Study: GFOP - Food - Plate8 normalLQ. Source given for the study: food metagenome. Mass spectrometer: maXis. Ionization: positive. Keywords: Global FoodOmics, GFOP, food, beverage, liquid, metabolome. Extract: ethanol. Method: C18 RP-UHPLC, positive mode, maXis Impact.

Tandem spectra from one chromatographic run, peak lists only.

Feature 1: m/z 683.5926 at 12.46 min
strong (>30%): 683.594
weak (<5%): 681.502 681.578 682.000

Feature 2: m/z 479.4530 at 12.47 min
strong (>30%): 479.453
weak (<5%): 312.367

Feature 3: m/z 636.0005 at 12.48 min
strong (>30%): 632.490 633.491
medium (5-30%): 89.061 131.109 141.166 147.106 285.284 343.329 621.435 632.968 633.956 634.453
weak (<5%): 447.302

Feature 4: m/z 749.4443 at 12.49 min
strong (>30%): 747.574 749.447
medium (5-30%): 747.757
weak (<5%): 157.126 424.285 438.301 453.303 482.322 511.345 540.365 689.587 712.030 712.529 745.586 746.424 746.540 746.599 746.934 747.431 747.915

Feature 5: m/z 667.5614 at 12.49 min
strong (>30%): 667.562
weak (<5%): 467.378 468.389 638.475 638.977 664.373 664.474 664.569 665.371 665.549 665.887

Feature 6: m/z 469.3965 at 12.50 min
strong (>30%): 466.544 467.549 469.396
weak (<5%): 214.256 242.286 270.320 298.352

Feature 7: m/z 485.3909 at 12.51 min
strong (>30%): 485.392
weak (<5%): 482.566 483.409

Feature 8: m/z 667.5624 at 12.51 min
strong (>30%): 667.562
weak (<5%): 411.320 467.379 468.380 638.464 638.983 664.372 664.429 664.476 664.572 665.384 665.465 665.569 665.889

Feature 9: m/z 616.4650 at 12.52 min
strong (>30%): 616.466
weak (<5%): 89.062 133.091 357.345 540.017 613.435 613.514 614.434

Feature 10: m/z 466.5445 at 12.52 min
strong (>30%): 466.544
medium (5-30%): 464.529
weak (<5%): 214.259 215.261 242.290 270.324 271.327 296.337 298.351 299.352

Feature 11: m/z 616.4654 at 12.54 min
strong (>30%): 616.466
weak (<5%): 133.088 613.443 613.519 613.769

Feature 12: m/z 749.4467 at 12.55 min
strong (>30%): 749.446
medium (5-30%): 747.575
weak (<5%): 746.428 746.600 747.419 747.758 747.912
